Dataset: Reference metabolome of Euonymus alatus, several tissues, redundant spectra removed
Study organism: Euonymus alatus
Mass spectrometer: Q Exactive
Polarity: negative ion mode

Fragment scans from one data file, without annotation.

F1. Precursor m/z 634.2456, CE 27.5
73.0295:11;99.9259:8;116.9286:100;116.9725:8;117.0194:24;117.9288:5

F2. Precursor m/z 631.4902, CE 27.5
61.9883:100

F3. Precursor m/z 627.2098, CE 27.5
438.1326:2;451.1397:1;452.1503:4;481.1505:9;482.1518:2;493.1567:2;495.1677:19;496.1703:3;507.1663:1;508.1812:2;509.1798:1;512.1363:1;535.1616:2;536.1707:3;540.1684:3;551.1938:41;552.1963:8;555.1865:1;572.1547:4;586.1667:2;595.1830:9;596.1852:1;627.2095:100

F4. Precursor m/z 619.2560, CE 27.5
415.1530:4;416.1639:16;430.1776:3;459.1825:100;460.1859:17;473.1976:14;474.2065:6;503.1751:4;518.1958:47;519.1965:8;532.2117:9;533.2192:100;534.2225:15;587.2300:8;619.2559:77

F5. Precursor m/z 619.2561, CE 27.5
415.1575:4;416.1639:13;459.1823:100;460.1839:12;473.1977:17;474.2051:5;517.1863:4;518.1954:52;519.2004:6;532.2115:8;533.2191:93;534.2209:11;587.2290:8;619.2559:91

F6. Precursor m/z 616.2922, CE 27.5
78.9591:6;96.9601:100

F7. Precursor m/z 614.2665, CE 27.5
61.9883:100

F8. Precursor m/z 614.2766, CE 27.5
78.9591:5;96.9601:100

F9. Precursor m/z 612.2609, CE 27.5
73.0295:6;99.9258:8;116.9286:100;116.9725:5;117.0194:13;117.9287:4

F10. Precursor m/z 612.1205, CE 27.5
59.0138:7;61.9883:100;150.0322:4;227.0348:17;255.0297:31;256.0356:4;284.0325:49;285.0400:20;311.0916:5;331.1301:5;332.1331:6;450.1591:4;549.1249:82;550.1279:10

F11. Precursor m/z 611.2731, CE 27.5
61.9884:4;78.9591:75;79.9576:4;96.9602:94;96.9697:100;277.2173:10;351.0621:5

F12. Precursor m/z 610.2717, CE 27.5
61.9883:100;300.0276:3;301.0348:3

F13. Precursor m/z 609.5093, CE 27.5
109.1284:18;235.8069:19;279.2324:100;435.7375:20

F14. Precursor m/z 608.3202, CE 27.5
60.9931:15;78.9590:4;88.0040:5;88.9881:100;89.0245:15;279.2323:5

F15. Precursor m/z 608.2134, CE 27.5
59.0138:100;88.9880:3;122.0249:4

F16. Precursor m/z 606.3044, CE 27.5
60.9930:15;78.9590:10;88.0042:4;88.9880:100;89.0244:17;277.2162:4;346.0560:5

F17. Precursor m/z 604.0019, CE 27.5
59.0138:26;61.9883:100;134.9613:7;136.9402:24;159.0145:9;160.0162:5;161.9894:8;176.9812:8;177.9821:4;178.9507:68;203.9996:5;217.0029:10;219.9775:24;302.0274:5;303.0252:6;303.9993:16;316.8609:5;318.0057:4;318.8586:4;318.9970:5;319.9777:10;320.9618:67;361.9901:6;460.8703:6;461.8699:6;461.9443:7;462.9726:5;544.0060:9

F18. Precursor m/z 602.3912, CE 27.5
61.9883:100

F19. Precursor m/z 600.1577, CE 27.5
61.9883:100

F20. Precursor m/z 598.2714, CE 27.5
61.9883:100

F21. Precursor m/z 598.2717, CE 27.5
61.9883:100

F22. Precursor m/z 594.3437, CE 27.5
61.9883:100;179.1075:10;355.2277:21

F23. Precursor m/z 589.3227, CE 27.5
75.0087:100

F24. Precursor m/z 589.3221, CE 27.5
75.0087:100

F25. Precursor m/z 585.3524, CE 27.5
61.9883:100;78.9591:4;152.9959:3;269.2487:3

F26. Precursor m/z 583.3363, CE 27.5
61.9883:100

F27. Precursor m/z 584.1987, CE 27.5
61.9883:100

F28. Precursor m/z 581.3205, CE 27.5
61.9883:100

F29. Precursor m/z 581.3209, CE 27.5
61.9883:100

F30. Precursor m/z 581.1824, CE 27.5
61.9882:5;78.9591:100;96.9599:5;96.9695:4;99.9258:10;115.9207:31;116.9286:33;152.9959:26;171.0067:12;172.9545:6;178.8843:14;179.8922:42;180.9003:23;194.8794:4;196.8948:48;235.9186:10;236.9261:30;245.0421:7;253.2163:4;278.9363:6;310.9612:7;473.1366:7;481.2566:9;490.1437:8;533.1624:4;545.1616:5;563.1725:5;581.1821:68

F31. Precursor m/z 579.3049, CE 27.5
61.9883:100

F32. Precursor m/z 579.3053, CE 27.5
61.9883:100

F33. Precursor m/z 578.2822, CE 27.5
61.9883:100

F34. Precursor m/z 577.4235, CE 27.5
277.2170:100;278.2205:7;577.4236:45

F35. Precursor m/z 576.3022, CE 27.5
61.9883:100;80.9652:7

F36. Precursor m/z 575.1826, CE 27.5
59.0138:38;96.9601:3;129.0556:4;147.0664:100;189.0770:33;233.0665:4

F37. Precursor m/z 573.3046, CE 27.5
78.9591:76;96.9696:6;152.9958:100;243.0273:9;255.2331:16;409.2364:7;573.3041:55

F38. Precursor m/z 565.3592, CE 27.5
59.0139:12;61.9884:5;152.9957:4;253.0925:11;255.2332:10;269.2485:100;270.2518:8;483.2742:8

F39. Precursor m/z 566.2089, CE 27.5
61.9883:100

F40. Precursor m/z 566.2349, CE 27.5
61.9883:52;78.9590:55;96.9699:4;152.9958:64;171.0062:15;227.0331:3;245.0431:97;253.2172:53;254.2198:5;338.1950:3;481.2570:100;482.2611:8;566.2337:19

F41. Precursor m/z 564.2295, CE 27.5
59.0138:9;61.9883:100;71.0138:4;251.1080:4;295.0974:14

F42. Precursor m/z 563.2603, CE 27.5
57.0669:3;59.0137:5;61.9881:13;78.9591:56;152.9957:56;171.0063:17;204.1473:4;227.0325:5;245.0427:87;253.2171:47;255.0296:7;283.0238:8;284.0335:4;285.0388:5;478.2922:5;481.2567:100;482.2601:5

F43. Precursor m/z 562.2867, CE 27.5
61.9883:100;121.0296:4

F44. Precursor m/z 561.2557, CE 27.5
59.0137:3;61.9883:79;78.9591:34;140.0117:6;152.9959:4;196.0381:10;265.2170:10;279.2328:100;280.2358:5;476.2781:57;477.2828:5;561.2557:19

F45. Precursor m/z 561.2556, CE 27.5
61.9883:64;78.9591:8;214.0476:4;279.2327:100;280.2359:7;476.2783:29;561.2559:19

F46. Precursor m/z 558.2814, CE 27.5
78.9591:9;279.2328:100;280.2359:9;476.2780:28

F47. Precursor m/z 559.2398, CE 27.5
61.9883:75;78.9591:14;140.0123:4;277.2171:100;278.2206:6;362.1940:5;474.2626:32;559.2387:19

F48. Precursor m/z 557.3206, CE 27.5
61.9883:100

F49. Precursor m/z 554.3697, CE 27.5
61.9883:100

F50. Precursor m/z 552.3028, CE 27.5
61.9883:100;80.9652:14;94.9808:3;225.0073:4

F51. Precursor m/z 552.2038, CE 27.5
61.9883:33;78.9591:100;80.9651:4;96.9696:5;99.9258:17;114.9493:9;115.9208:14;116.9284:5;140.0116:3;141.9602:13;152.9959:52;178.8837:8;179.8923:17;180.9002:7;196.8949:35;205.9314:5;222.9337:4;235.9177:5;236.9259:4;255.2330:39;409.2356:6;452.2784:14;475.1544:5;492.1562:8;516.1825:14;534.1949:8;552.2032:34
